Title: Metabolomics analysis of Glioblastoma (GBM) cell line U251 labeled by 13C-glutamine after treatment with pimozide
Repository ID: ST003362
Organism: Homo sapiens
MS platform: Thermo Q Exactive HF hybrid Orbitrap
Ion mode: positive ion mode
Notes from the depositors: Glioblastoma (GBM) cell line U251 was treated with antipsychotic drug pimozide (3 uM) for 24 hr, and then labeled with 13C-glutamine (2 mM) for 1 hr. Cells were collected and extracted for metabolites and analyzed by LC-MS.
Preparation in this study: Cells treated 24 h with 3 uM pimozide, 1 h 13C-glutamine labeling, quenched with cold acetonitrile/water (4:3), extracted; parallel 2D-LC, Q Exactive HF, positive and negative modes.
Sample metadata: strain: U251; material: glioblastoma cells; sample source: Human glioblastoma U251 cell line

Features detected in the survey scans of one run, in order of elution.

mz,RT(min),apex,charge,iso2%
212.053,2.60,4.8e5,-,-
184.133,2.60,2.5e5,-,-
190.071,2.60,6.4e5,-,-
202.143,2.60,1.6e5,-,-
168.065,2.62,5.3e5,-,-
86.060,2.63,2.0e5,-,-
236.998,2.65,2.5e5,-,-
215.016,2.66,2.7e5,-,-
257.053,2.70,1.7e5,-,-
241.079,2.70,8.4e5,1,-
202.180,2.70,2.0e5,-,-
174.055,2.82,2.4e5,1,-
244.190,2.92,2.0e5,-,-
230.247,2.92,1.8e5,-,-
226.180,2.93,1.5e5,-,-
61.028,2.98,3.5e5,-,-
247.140,3.02,2.1e5,-,-
61.028,3.07,4.2e5,-,-
172.018,3.07,1.4e5,-,-
74.096,3.08,3.5e5,-,-
125.096,3.08,2.1e5,-,-
226.083,3.09,2.3e5,1,-
84.044,3.09,3.5e5,-,-
153.091,3.09,2.5e5,-,-
107.085,3.10,1.8e5,-,-
142.122,3.10,8.3e5,-,-
219.170,3.10,2.1e5,-,-
124.112,3.11,4.2e5,-,-
152.106,3.11,1.5e5,-,-
69.045,3.11,5.0e5,-,-
184.086,3.12,2.9e5,-,-
189.131,3.13,2.3e5,-,-
124.047,3.13,1.4e5,-,-
119.049,3.14,1.0e6,-,-
147.044,3.14,1.0e6,-,-
91.054,3.14,5.4e5,-,-
95.049,3.14,4.1e5,-,-
121.064,3.15,1.7e5,-,-
61.028,3.15,6.2e5,-,-
84.081,3.17,3.8e5,-,-
503.150,3.17,9.1e5,1,-
345.061,3.17,1.6e5,-,-
74.096,3.18,3.6e5,-,-
69.045,3.20,5.0e5,-,-
274.273,3.20,1.9e5,-,-
319.222,3.20,7.0e5,1,-
344.057,3.22,1.2e6,-,-
366.039,3.22,1.5e5,-,-
360.031,3.23,3.2e5,-,-
304.065,3.23,2.1e5,-,-
665.126,3.23,1.3e5,-,-
74.060,3.23,3.6e5,-,-
454.174,3.23,1.6e5,-,-
222.112,3.24,2.1e5,-,-
69.045,3.25,4.7e5,-,-
453.170,3.25,7.7e5,-,-
87.100,3.27,5.2e5,-,-
74.096,3.27,3.4e5,-,-
550.410,3.28,1.7e5,-,-
74.060,3.28,3.7e5,-,-
69.070,3.28,3.0e5,-,-
69.045,3.28,4.9e5,-,-
290.134,3.28,2.3e5,1,-
134.106,3.29,2.0e5,-,-
74.096,3.30,3.5e5,-,-
74.096,3.31,3.5e5,-,-
84.044,3.32,3.3e5,-,-
408.292,3.34,1.6e5,1,-
74.060,3.37,3.7e5,-,-
132.066,3.37,1.6e5,-,-
635.138,3.37,1.3e5,1,-
613.156,3.41,7.3e5,-,-
344.090,3.41,4.0e5,-,-
614.159,3.43,1.9e5,1,-
84.044,3.48,3.0e5,-,-
307.082,3.48,1.1e6,2,-
185.164,3.48,3.6e5,-,-
305.097,3.49,1.8e5,-,-
181.026,3.50,2.0e5,-,-
608.088,3.54,6.3e5,1,-
190.071,3.55,4.0e5,-,-
212.052,3.56,2.8e5,-,-
84.044,3.58,2.9e5,-,-
121.039,3.60,1.4e5,-,-
139.050,3.60,1.7e5,-,-
157.080,3.66,2.0e5,-,-
350.119,3.66,2.6e5,-,-
74.096,3.67,3.4e5,-,-
550.410,3.68,1.4e5,1,-
630.068,3.68,1.9e5,-,-
191.164,3.69,4.2e5,-,-
138.066,3.70,2.4e5,-,-
171.084,3.73,6.3e5,1,-
152.070,3.74,5.4e5,-,-
248.149,3.75,1.6e5,-,-
74.096,3.75,3.2e5,-,-
174.112,3.75,1.4e5,-,-
74.060,3.85,3.6e5,-,-
74.096,3.85,3.2e5,-,-
262.128,3.89,2.9e5,-,-
69.070,3.90,2.6e5,-,-
161.070,3.90,1.8e5,-,-
146.980,3.97,1.5e5,-,-
61.028,3.98,7.0e5,-,-
74.060,3.99,3.4e5,-,-
319.222,4.02,3.0e5,-,-
61.028,4.03,5.6e5,-,-
170.117,4.04,8.8e5,-,-
142.122,4.04,2.4e5,-,-
210.110,4.05,3.3e5,-,-
188.128,4.06,6.5e5,-,-
432.235,4.06,1.8e5,1,-
61.028,4.09,1.0e6,-,-
74.060,4.14,3.1e5,-,-
504.243,4.14,1.4e5,1,-
137.079,4.14,3.7e5,-,-
121.064,4.14,1.5e5,-,-
119.049,4.15,8.6e5,-,-
147.044,4.15,7.7e5,-,-
95.049,4.15,3.6e5,-,-
166.058,4.17,4.4e5,-,-
244.190,4.17,1.3e5,-,-
91.054,4.17,4.4e5,1,-
455.266,4.17,1.4e5,-,-
124.047,4.17,1.3e5,-,-
175.086,4.18,1.1e6,1,-
176.071,4.18,1.3e5,-,-
454.264,4.19,4.7e5,-,-
394.242,4.19,1.8e5,-,-
121.039,4.19,3.6e5,-,-
438.268,4.19,2.7e5,1,-
512.306,4.20,1.9e5,-,-
376.232,4.20,1.5e5,-,-
362.216,4.20,1.4e5,-,-
436.253,4.20,1.6e5,-,-
139.050,4.20,3.9e5,-,-
392.227,4.20,3.6e5,1,-
406.242,4.21,1.7e5,-,-
503.150,4.21,1.5e5,-,-
450.268,4.21,2.1e5,1,-
468.279,4.21,1.8e5,-,-
316.284,4.21,1.3e5,-,-
466.264,4.21,4.2e5,-,-
186.034,4.21,3.0e5,-,-
480.279,4.21,1.4e5,-,-
380.227,4.22,3.1e5,-,-
494.295,4.22,1.5e5,-,-
402.356,4.23,1.4e5,1,-
453.171,4.26,1.8e5,-,-
524.306,4.26,1.7e5,1,-
174.112,4.27,1.5e5,-,-
422.237,4.27,1.3e5,-,-
156.102,4.27,1.3e5,-,-
184.133,4.28,1.6e5,-,-
210.088,4.28,1.1e6,1,-
116.143,4.28,2.8e5,-,-
286.310,4.28,1.7e5,-,-
161.071,4.28,1.5e5,-,-
176.037,4.29,2.3e5,-,-
260.185,4.29,2.0e5,-,-
258.278,4.29,8.0e5,1,-
128.107,4.29,6.3e5,1,-
330.336,4.29,1.7e5,-,-
244.154,4.30,7.2e5,1,-
302.304,4.30,3.9e5,1,-
220.081,4.30,1.7e5,-,-
272.258,4.31,2.8e5,1,-
181.992,4.31,1.9e5,-,-
132.077,4.31,1.4e5,-,-
198.127,4.31,4.4e5,1,-
528.301,4.31,1.4e5,1,-
74.060,4.32,3.4e5,-,-
146.154,4.32,1.6e5,-,-
246.242,4.32,3.6e5,-,-
205.008,4.32,1.8e5,-,-
253.191,4.34,1.5e5,-,-
84.081,4.36,5.0e5,-,-
146.081,4.38,3.0e5,-,-
86.060,4.38,2.6e5,-,-
124.039,4.42,5.2e5,1,-
202.180,4.43,1.3e5,-,-
403.193,4.44,1.7e5,-,-
366.039,4.45,1.8e5,-,-
182.985,4.45,1.8e5,-,-
360.032,4.45,1.5e5,-,-
214.987,4.45,5.3e5,-,-
285.130,4.46,1.7e5,-,-
104.408,4.46,1.7e5,-,-
329.156,4.46,2.6e5,-,-
357.151,4.46,1.8e5,-,-
271.115,4.47,2.4e5,-,-
174.058,4.47,1.5e5,-,-
385.183,4.47,1.3e5,-,-
60.081,4.47,2.9e5,-,-
144.065,4.47,5.9e5,-,-
344.058,4.47,8.5e5,-,-
160.133,4.47,7.1e5,1,-
239.175,4.47,2.6e5,-,-
304.065,4.47,2.0e5,-,-
528.300,4.47,1.4e5,-,-
